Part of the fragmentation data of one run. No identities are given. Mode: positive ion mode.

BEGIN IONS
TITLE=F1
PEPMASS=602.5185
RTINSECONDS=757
88.111 5
501.400 5
515.238 5
517.868 5
539.421 5
540.856 5
542.095 5
543.244 5
602.516 69
602.523 100
END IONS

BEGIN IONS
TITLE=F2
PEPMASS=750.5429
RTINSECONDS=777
88.116 5
585.200 5
605.123 5
655.038 5
669.220 5
677.690 5
690.918 5
697.738 5
698.220 5
706.889 5
707.502 5
719.503 5
743.963 10
750.532 90
750.544 100
END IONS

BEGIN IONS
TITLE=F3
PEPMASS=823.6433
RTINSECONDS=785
184.090 7
821.081 15
823.638 93
823.646 100
END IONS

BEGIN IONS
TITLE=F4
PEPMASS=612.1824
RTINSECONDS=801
612.136 11
612.157 33
612.171 67
612.182 100
612.189 67
612.199 61
612.206 33
612.311 5
612.360 17
612.465 11
612.493 33
612.503 33
612.510 28
612.521 33
612.535 17
END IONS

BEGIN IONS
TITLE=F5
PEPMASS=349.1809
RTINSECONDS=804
149.130 4
349.178 69
349.186 100
END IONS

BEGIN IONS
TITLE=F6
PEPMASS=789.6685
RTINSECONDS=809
184.063 8
789.668 100
789.676 59
END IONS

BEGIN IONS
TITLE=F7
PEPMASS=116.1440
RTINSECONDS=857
74.099 11
116.144 100
END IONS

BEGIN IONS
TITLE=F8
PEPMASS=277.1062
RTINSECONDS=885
82.067 6
88.118 6
175.043 12
218.989 12
277.107 100
END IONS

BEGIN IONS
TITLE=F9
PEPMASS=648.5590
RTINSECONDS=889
630.602 18
648.557 100
648.564 64
END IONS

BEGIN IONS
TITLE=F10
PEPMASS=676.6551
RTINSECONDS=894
658.616 9
658.630 29
658.641 38
658.649 33
658.659 33
676.650 76
676.657 100
676.665 38
END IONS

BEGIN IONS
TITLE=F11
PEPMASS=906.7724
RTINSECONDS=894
615.511 10
906.762 100
906.775 85
END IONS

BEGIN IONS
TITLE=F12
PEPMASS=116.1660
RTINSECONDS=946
72.083 6
74.098 100
END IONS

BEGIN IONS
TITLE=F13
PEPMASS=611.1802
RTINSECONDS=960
59.058 4
355.069 8
356.063 8
611.172 100
611.179 100
611.186 88
END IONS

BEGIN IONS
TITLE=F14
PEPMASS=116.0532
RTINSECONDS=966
72.081 5
74.098 100
END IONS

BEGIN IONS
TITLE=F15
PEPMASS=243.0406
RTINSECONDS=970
141.993 36
141.997 24
165.994 20
165.997 16
183.014 36
183.018 56
183.022 68
183.030 28
183.973 12
184.981 12
184.990 36
243.040 100
END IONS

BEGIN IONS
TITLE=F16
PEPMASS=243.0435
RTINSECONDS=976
113.060 18
124.968 9
141.993 27
141.997 32
142.002 18
159.113 14
165.992 14
167.962 14
183.018 86
183.022 100
183.031 18
183.973 14
184.094 9
184.988 27
243.040 64
243.045 100
END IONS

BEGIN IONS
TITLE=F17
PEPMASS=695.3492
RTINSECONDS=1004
59.060 4
59.065 14
695.347 100
695.358 87
END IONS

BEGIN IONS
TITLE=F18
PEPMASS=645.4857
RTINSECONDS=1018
601.147 11
643.476 11
645.477 100
645.488 89
END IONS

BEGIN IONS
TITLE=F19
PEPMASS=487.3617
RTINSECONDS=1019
429.264 47
429.270 47
429.278 47
487.355 100
487.361 100
END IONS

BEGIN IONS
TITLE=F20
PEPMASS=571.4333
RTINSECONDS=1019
59.070 8
513.184 8
513.289 12
562.907 16
571.430 100
END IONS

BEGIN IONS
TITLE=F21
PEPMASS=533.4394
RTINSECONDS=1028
59.067 11
143.016 11
329.215 15
330.218 20
516.388 11
516.401 62
516.414 77
516.420 65
516.436 31
533.440 100
END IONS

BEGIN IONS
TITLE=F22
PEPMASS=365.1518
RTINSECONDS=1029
59.062 8
59.066 15
323.197 15
365.151 100
365.156 77
END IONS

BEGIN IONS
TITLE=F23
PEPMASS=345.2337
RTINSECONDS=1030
262.978 100
328.203 64
345.230 87
END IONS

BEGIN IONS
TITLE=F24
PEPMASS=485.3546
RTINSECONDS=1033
59.062 43
485.353 100
END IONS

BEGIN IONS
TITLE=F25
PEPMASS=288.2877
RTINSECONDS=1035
135.078 16
213.161 22
230.189 11
271.247 16
271.256 34
271.261 55
271.268 50
271.277 16
288.286 77
288.291 100
END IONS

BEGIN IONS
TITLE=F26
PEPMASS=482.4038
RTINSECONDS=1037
59.065 5
465.379 10
482.403 100
END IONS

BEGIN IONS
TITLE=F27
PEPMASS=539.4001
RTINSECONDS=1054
481.252 19
539.399 100
END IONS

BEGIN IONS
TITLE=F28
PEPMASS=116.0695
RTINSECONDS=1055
72.083 4
74.099 100
END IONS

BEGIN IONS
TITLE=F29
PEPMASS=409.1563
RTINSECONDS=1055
181.015 7
186.993 7
244.950 10
351.170 7
351.178 10
392.282 7
409.152 62
409.161 100
END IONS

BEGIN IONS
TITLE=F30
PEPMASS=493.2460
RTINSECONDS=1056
102.125 11
329.240 11
435.254 72
435.266 100
435.275 50
435.289 22
493.240 22
493.247 22
END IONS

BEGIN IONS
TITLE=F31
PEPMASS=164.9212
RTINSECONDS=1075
104.986 2
106.902 2
121.000 5
121.060 2
123.090 2
124.106 2
146.922 2
147.089 2
147.929 2
164.918 93
164.922 100
END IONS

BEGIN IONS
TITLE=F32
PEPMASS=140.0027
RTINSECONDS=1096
54.987 7
58.068 7
58.072 7
97.073 7
98.974 100
98.977 55
98.981 38
99.009 7
99.088 7
139.999 20
140.005 20
END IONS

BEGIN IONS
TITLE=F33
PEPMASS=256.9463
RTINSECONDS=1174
59.062 50
59.070 50
154.929 100
173.130 100
178.116 100
END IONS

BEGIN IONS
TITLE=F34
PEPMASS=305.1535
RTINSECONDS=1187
114.066 11
200.171 11
222.960 11
260.906 11
288.228 11
305.152 100
305.157 100
END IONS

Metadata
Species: Homo sapiens
Preparation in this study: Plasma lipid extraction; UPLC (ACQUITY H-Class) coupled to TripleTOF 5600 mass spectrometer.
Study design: Plasma lipidomics of women with cervical intraepithelial neoplasia grades 1 and 2/3, cervical cancer, and healthy controls. The study asks how plasma lipids change along progression from normal to precancer to cancer.
Clinical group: cervical cancer
Material: plasma
Study: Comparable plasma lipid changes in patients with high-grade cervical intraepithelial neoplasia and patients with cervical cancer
